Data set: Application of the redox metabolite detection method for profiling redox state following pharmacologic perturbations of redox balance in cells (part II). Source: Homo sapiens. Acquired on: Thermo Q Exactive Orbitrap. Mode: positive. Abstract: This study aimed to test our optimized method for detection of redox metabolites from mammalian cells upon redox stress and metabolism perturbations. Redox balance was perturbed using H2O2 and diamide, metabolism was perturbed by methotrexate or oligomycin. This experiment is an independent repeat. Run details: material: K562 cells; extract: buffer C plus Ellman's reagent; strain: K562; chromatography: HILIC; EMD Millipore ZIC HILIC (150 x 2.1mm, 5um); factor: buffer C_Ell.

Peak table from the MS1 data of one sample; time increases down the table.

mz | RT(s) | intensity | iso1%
116.104 | 437 | 1.0e6 | -
158.092 | 437 | 9.2e5 | -
160.096 | 437 | 4.4e5 | -
75.075 | 437 | 3.0e5 | -
236.071 | 437 | 2.5e5 | -
122.096 | 437 | 2.2e5 | -
236.997 | 437 | 1.6e5 | -
191.164 | 437 | 1.6e5 | -
157.097 | 437 | 1.5e5 | -
195.101 | 437 | 1.0e5 | -
205.085 | 437 | 8.7e4 | -
327.157 | 439 | 9.9e5 | -
211.105 | 439 | 7.4e5 | -
227.079 | 439 | 2.1e5 | -
378.138 | 439 | 1.8e5 | -
100.112 | 439 | 1.5e5 | -
808.142 | 439 | 1.5e5 | -
83.060 | 439 | 1.3e5 | -
576.409 | 439 | 9.9e4 | -
597.110 | 441 | 3.4e5 | -
144.102 | 441 | 2.6e5 | -
162.997 | 441 | 2.4e5 | -
166.086 | 441 | 1.8e5 | -
219.174 | 441 | 1.5e5 | -
136.021 | 441 | 1.5e5 | -
143.081 | 441 | 1.5e5 | -
210.196 | 441 | 1.2e5 | -
758.565 | 441 | 8.3e4 | -
331.001 | 443 | 4.0e5 | -
172.120 | 443 | 2.8e5 | -
154.044 | 443 | 2.6e5 | -
123.040 | 443 | 2.5e5 | -
455.170 | 443 | 2.1e5 | -
245.065 | 443 | 2.0e5 | -
79.021 | 443 | 1.9e5 | -
394.940 | 443 | 1.9e5 | -
385.218 | 443 | 1.7e5 | -
788.611 | 443 | 1.3e5 | -
96.068 | 443 | 1.3e5 | -
245.076 | 443 | 1.2e5 | -
227.048 | 443 | 1.1e5 | -
188.101 | 445 | 9.7e5 | -
182.089 | 445 | 5.7e5 | -
171.090 | 445 | 4.1e5 | -
126.102 | 445 | 3.6e5 | -
220.036 | 445 | 3.2e5 | -
372.958 | 445 | 2.3e5 | -
381.179 | 445 | 2.1e5 | -
428.274 | 445 | 1.6e5 | -
146.980 | 445 | 1.5e5 | -
123.055 | 445 | 1.5e5 | -
244.165 | 445 | 1.2e5 | -
782.563 | 445 | 1.2e5 | -
174.019 | 445 | 1.2e5 | -
86.060 | 445 | 9.6e4 | -
109.076 | 445 | 9.5e4 | -
620.434 | 445 | 7.9e4 | -
163.075 | 445 | 7.2e4 | -
263.075 | 448 | 6.5e5 | -
174.084 | 448 | 6.2e5 | -
145.099 | 448 | 6.1e5 | -
285.057 | 448 | 6.0e5 | -
121.065 | 448 | 4.5e5 | -
183.078 | 448 | 3.8e5 | -
171.074 | 448 | 2.6e5 | -
91.054 | 448 | 2.4e5 | -
142.096 | 448 | 2.1e5 | -
137.059 | 448 | 2.1e5 | -
301.031 | 448 | 1.9e5 | -
308.133 | 448 | 1.5e5 | -
130.067 | 448 | 1.5e5 | -
440.053 | 448 | 1.2e5 | -
215.063 | 448 | 1.2e5 | -
496.144 | 448 | 1.1e5 | -
150.058 | 448 | 1.1e5 | -
184.181 | 448 | 1.0e5 | -
440.205 | 448 | 1.0e5 | -
401.101 | 448 | 9.8e4 | -
111.055 | 448 | 8.2e4 | -
116.107 | 448 | 8.2e4 | -
446.069 | 448 | 7.9e4 | -
277.088 | 450 | 3.4e5 | -
175.057 | 450 | 2.5e5 | -
429.100 | 450 | 1.9e5 | -
191.105 | 450 | 1.8e5 | -
199.169 | 450 | 1.4e5 | -
113.107 | 450 | 1.2e5 | -
330.008 | 450 | 1.2e5 | -
344.133 | 450 | 1.1e5 | -
255.008 | 450 | 1.0e5 | -
134.081 | 450 | 9.7e4 | -
325.142 | 450 | 8.3e4 | -
437.132 | 450 | 8.0e4 | -
183.160 | 450 | 6.4e4 | -
77.038 | 450 | 5.4e4 | -
252.048 | 452 | 1.4e5 | -
273.107 | 452 | 1.3e5 | -
107.049 | 452 | 1.2e5 | -
582.271 | 452 | 1.0e5 | -
286.103 | 452 | 9.9e4 | -
198.076 | 452 | 8.6e4 | -
304.247 | 452 | 8.4e4 | -
159.149 | 452 | 7.8e4 | -
242.018 | 452 | 7.1e4 | -
400.243 | 452 | 6.3e4 | -
244.129 | 452 | 5.8e4 | -
191.110 | 452 | 5.6e4 | -
477.151 | 452 | 4.7e4 | -
170.096 | 454 | 4.9e5 | -
248.016 | 454 | 1.3e5 | -
208.169 | 454 | 1.3e5 | -
209.068 | 454 | 1.1e5 | -
260.196 | 454 | 1.0e5 | -
158.096 | 454 | 8.4e4 | -
100.076 | 454 | 8.2e4 | -
156.029 | 454 | 7.0e4 | -
83.060 | 454 | 6.9e4 | -
220.117 | 454 | 5.6e4 | -
157.133 | 454 | 5.5e4 | -
186.160 | 454 | 5.4e4 | -
189.087 | 456 | 1.6e5 | -
97.991 | 456 | 1.1e5 | -
133.061 | 456 | 8.6e4 | -
145.170 | 456 | 8.4e4 | -
156.987 | 456 | 8.0e4 | -
90.091 | 456 | 7.7e4 | -
200.183 | 456 | 7.3e4 | -
248.026 | 456 | 7.3e4 | -
150.998 | 456 | 7.2e4 | -
358.232 | 456 | 6.5e4 | -
212.143 | 456 | 5.9e4 | -
224.058 | 458 | 2.0e5 | -
161.092 | 458 | 1.4e5 | -
399.346 | 458 | 5.4e4 | -
276.143 | 461 | 2.5e5 | -
146.092 | 461 | 1.0e5 | -
307.064 | 461 | 1.0e5 | -
300.201 | 461 | 9.3e4 | -
227.175 | 461 | 7.6e4 | -
162.118 | 463 | 6.3e5 | -
233.063 | 463 | 4.6e5 | -
162.123 | 463 | 2.7e5 | -
417.208 | 463 | 2.0e5 | -
162.100 | 463 | 1.8e5 | -
236.013 | 463 | 1.6e5 | -
128.953 | 463 | 1.5e5 | -
313.175 | 463 | 1.2e5 | -
153.040 | 463 | 1.1e5 | -
82.014 | 463 | 1.0e5 | -
195.101 | 463 | 9.5e4 | -
451.006 | 463 | 7.1e4 | -
191.066 | 463 | 5.0e4 | -
163.109 | 465 | 5.2e5 | -
131.162 | 465 | 1.5e5 | -
285.081 | 465 | 1.2e5 | -
102.091 | 465 | 1.1e5 | -
151.111 | 465 | 6.4e4 | -
436.341 | 465 | 6.2e4 | -
116.107 | 465 | 6.2e4 | -
279.101 | 467 | 2.4e5 | -
371.112 | 467 | 1.8e5 | -
123.091 | 467 | 9.6e4 | -
488.357 | 467 | 9.5e4 | -
172.169 | 467 | 8.2e4 | -
213.094 | 467 | 7.1e4 | -
399.249 | 467 | 5.8e4 | -
230.186 | 469 | 2.6e5 | -
431.383 | 469 | 1.3e5 | -
260.073 | 469 | 7.6e4 | -
173.055 | 469 | 6.8e4 | -
154.086 | 469 | 6.5e4 | -
244.117 | 469 | 5.9e4 | -
385.128 | 471 | 6.7e5 | -
832.111 | 471 | 2.7e5 | -
129.066 | 471 | 1.8e5 | -
392.192 | 471 | 1.6e5 | -
225.098 | 471 | 1.1e5 | -
293.063 | 471 | 9.8e4 | -
172.152 | 471 | 9.5e4 | -
163.075 | 471 | 8.7e4 | -
150.058 | 471 | 8.6e4 | -
854.091 | 471 | 8.0e4 | -
145.170 | 471 | 7.8e4 | -
746.604 | 471 | 7.5e4 | -
160.097 | 471 | 7.2e4 | -
399.080 | 471 | 7.1e4 | -
429.056 | 471 | 6.4e4 | -
277.089 | 474 | 8.5e5 | 8
156.102 | 474 | 8.0e5 | 8
213.123 | 474 | 7.2e5 | 12
213.063 | 474 | 5.2e5 | -
405.569 | 474 | 2.2e5 | -
386.146 | 474 | 1.5e5 | -
416.553 | 474 | 1.2e5 | -
163.060 | 474 | 1.1e5 | -
390.104 | 474 | 1.0e5 | -
221.113 | 474 | 8.6e4 | -
488.176 | 474 | 8.5e4 | -
186.076 | 474 | 7.3e4 | -
192.086 | 474 | 7.2e4 | -
252.048 | 474 | 7.1e4 | -
414.177 | 474 | 6.9e4 | -
440.267 | 474 | 6.5e4 | -
282.221 | 474 | 6.0e4 | -
226.159 | 474 | 5.5e4 | -
219.026 | 476 | 6.0e5 | -
391.101 | 476 | 4.2e5 | -
198.097 | 476 | 3.7e5 | -
193.094 | 476 | 3.2e5 | -
127.039 | 476 | 3.0e5 | -
261.120 | 476 | 3.0e5 | -
85.028 | 476 | 2.8e5 | -
274.187 | 476 | 1.7e5 | -
220.070 | 476 | 1.6e5 | -
316.187 | 476 | 1.6e5 | -
413.083 | 476 | 1.6e5 | -
112.076 | 476 | 1.4e5 | -
624.170 | 476 | 1.2e5 | -
401.114 | 476 | 9.1e4 | -
172.096 | 476 | 8.6e4 | -
97.028 | 476 | 8.5e4 | -
143.019 | 476 | 7.8e4 | -
158.081 | 476 | 7.8e4 | -
226.025 | 476 | 7.4e4 | -
383.103 | 476 | 6.8e4 | -
281.029 | 476 | 6.7e4 | -
125.036 | 476 | 5.7e4 | -
117.091 | 476 | 5.2e4 | -
202.082 | 478 | 8.8e5 | 7
147.022 | 478 | 4.7e5 | -
241.129 | 478 | 3.4e5 | -
414.140 | 478 | 1.3e5 | -
89.034 | 478 | 1.3e5 | -
143.081 | 478 | 1.1e5 | -
233.046 | 478 | 1.1e5 | -
235.169 | 478 | 9.7e4 | -
256.081 | 478 | 9.1e4 | -
212.084 | 478 | 8.2e4 | -
111.055 | 478 | 7.2e4 | -
209.153 | 478 | 7.2e4 | -
389.213 | 478 | 7.0e4 | -
203.138 | 478 | 6.5e4 | -
227.175 | 478 | 6.3e4 | -
222.097 | 478 | 6.3e4 | -
174.127 | 478 | 5.3e4 | -
231.058 | 478 | 4.6e4 | -
145.049 | 480 | 5.2e5 | -
376.026 | 480 | 5.0e5 | -
244.129 | 480 | 4.9e5 | -
314.084 | 480 | 4.7e5 | 12
274.091 | 480 | 4.2e5 | -
130.086 | 480 | 2.3e5 | -
405.188 | 480 | 1.4e5 | -
130.142 | 480 | 1.2e5 | -
230.006 | 480 | 1.2e5 | -
440.205 | 480 | 1.0e5 | -
115.123 | 480 | 8.5e4 | -
172.169 | 480 | 8.2e4 | -
189.123 | 480 | 7.6e4 | -
146.159 | 480 | 7.6e4 | -
177.113 | 480 | 7.4e4 | -
74.060 | 480 | 7.3e4 | -
246.108 | 480 | 6.7e4 | -
150.026 | 480 | 6.3e4 | -
290.268 | 480 | 5.8e4 | -
114.055 | 480 | 5.2e4 | -
330.058 | 480 | 5.2e4 | -
149.026 | 482 | 6.5e5 | -
167.056 | 482 | 3.2e5 | -
168.049 | 482 | 2.8e5 | -
204.009 | 482 | 2.5e5 | -
236.149 | 482 | 2.2e5 | -
210.017 | 482 | 1.4e5 | -
181.008 | 482 | 1.1e5 | -
147.162 | 482 | 1.0e5 | -
355.233 | 482 | 7.0e4 | -
225.196 | 482 | 6.1e4 | -
127.061 | 482 | 6.0e4 | -
560.469 | 482 | 5.9e4 | -
378.022 | 482 | 5.7e4 | -
172.133 | 482 | 5.2e4 | -
100.039 | 482 | 4.7e4 | -
156.987 | 484 | 7.1e4 | -
471.292 | 484 | 7.0e4 | -
120.081 | 484 | 5.4e4 | -
159.149 | 484 | 4.8e4 | -
224.112 | 487 | 1.7e5 | -
191.164 | 487 | 1.4e5 | -
159.117 | 487 | 9.9e4 | -
167.107 | 487 | 6.7e4 | -
337.160 | 487 | 6.6e4 | -
131.118 | 487 | 6.5e4 | -
288.166 | 487 | 5.9e4 | -
146.171 | 487 | 5.4e4 | -
247.128 | 489 | 4.8e5 | 12
209.003 | 489 | 2.5e5 | -
377.030 | 489 | 1.4e5 | -
100.076 | 489 | 9.9e4 | -
243.108 | 489 | 9.4e4 | -
225.048 | 489 | 8.5e4 | -
263.052 | 489 | 7.9e4 | -
374.062 | 489 | 7.6e4 | -
372.065 | 489 | 7.1e4 | -
152.128 | 489 | 6.3e4 | -
155.106 | 489 | 6.1e4 | -
126.055 | 489 | 5.7e4 | -
238.180 | 489 | 5.6e4 | -
447.347 | 489 | 5.5e4 | -
128.070 | 489 | 5.2e4 | -
444.330 | 489 | 4.6e4 | -
530.997 | 491 | 3.5e5 | -
231.145 | 491 | 2.1e5 | -
207.086 | 491 | 2.1e5 | -
406.131 | 491 | 1.5e5 | -
151.096 | 491 | 1.3e5 | -
270.154 | 491 | 1.2e5 | -
407.020 | 491 | 1.1e5 | -
226.082 | 491 | 1.1e5 | -
242.123 | 491 | 1.1e5 | -
248.124 | 491 | 5.6e4 | -
121.039 | 491 | 5.4e4 | -
399.144 | 491 | 5.4e4 | -
203.102 | 493 | 4.9e5 | -
279.118 | 493 | 2.8e5 | -
361.207 | 493 | 2.8e5 | -
448.362 | 493 | 1.4e5 | -
276.143 | 493 | 1.3e5 | -
117.066 | 493 | 1.2e5 | -
186.076 | 493 | 1.1e5 | -
221.113 | 493 | 7.8e4 | -
283.139 | 493 | 7.3e4 | -
226.159 | 493 | 5.5e4 | -
87.044 | 493 | 5.4e4 | -
419.224 | 493 | 5.2e4 | -
247.057 | 495 | 8.0e5 | -
259.092 | 495 | 6.8e5 | 15
204.086 | 495 | 5.7e5 | -
269.039 | 495 | 5.1e5 | -
395.132 | 495 | 1.7e5 | -
666.130 | 495 | 1.1e5 | -
116.107 | 495 | 9.3e4 | -
101.107 | 495 | 8.8e4 | -
538.163 | 495 | 6.9e4 | -
98.984 | 495 | 5.7e4 | -
177.091 | 495 | 4.9e4 | -
268.103 | 495 | 4.7e4 | -
319.020 | 497 | 3.9e5 | -
398.008 | 497 | 2.1e5 | -
260.123 | 497 | 2.0e5 | -
227.102 | 497 | 1.3e5 | -
371.100 | 497 | 1.2e5 | -
365.050 | 497 | 1.1e5 | -
610.182 | 497 | 1.1e5 | -
523.052 | 497 | 9.2e4 | -
383.217 | 497 | 6.2e4 | -
319.024 | 500 | 5.8e5 | -
90.055 | 500 | 4.8e5 | -
211.947 | 500 | 3.5e5 | -
120.011 | 500 | 3.3e5 | -
641.010 | 500 | 3.2e5 | -
70.777 | 500 | 2.9e5 | -
254.069 | 500 | 2.7e5 | -
319.030 | 500 | 2.3e5 | -
626.238 | 500 | 2.2e5 | -
70.776 | 500 | 2.0e5 | -
332.075 | 500 | 1.7e5 | -
256.092 | 500 | 1.4e5 | -
531.051 | 500 | 1.0e5 | -
79.750 | 500 | 9.5e4 | -
978.963 | 500 | 9.2e4 | -
183.160 | 500 | 9.0e4 | -
203.183 | 500 | 7.7e4 | -
189.087 | 500 | 7.6e4 | -
415.210 | 500 | 7.5e4 | -
219.195 | 500 | 7.0e4 | -
576.409 | 500 | 6.4e4 | -
250.188 | 500 | 6.4e4 | -
181.990 | 500 | 5.7e4 | -
272.999 | 502 | 7.2e5 | 14
229.957 | 502 | 6.4e5 | -
262.128 | 502 | 2.9e5 | -
165.995 | 502 | 1.8e5 | -
313.143 | 502 | 1.8e5 | -
322.997 | 502 | 1.8e5 | -
185.967 | 502 | 1.6e5 | -
260.160 | 502 | 1.5e5 | -
301.978 | 502 | 1.3e5 | -
183.964 | 502 | 1.1e5 | -
158.096 | 502 | 1.0e5 | -
139.975 | 502 | 1.0e5 | -
178.122 | 502 | 9.7e4 | -
328.010 | 502 | 9.2e4 | -
171.089 | 502 | 6.1e4 | -
282.117 | 504 | 8.3e5 | 14
241.129 | 504 | 5.3e5 | -
552.075 | 504 | 3.4e5 | -
264.107 | 504 | 3.1e5 | -
106.086 | 504 | 2.1e5 | -
344.993 | 504 | 1.9e5 | -
510.047 | 504 | 1.8e5 | -
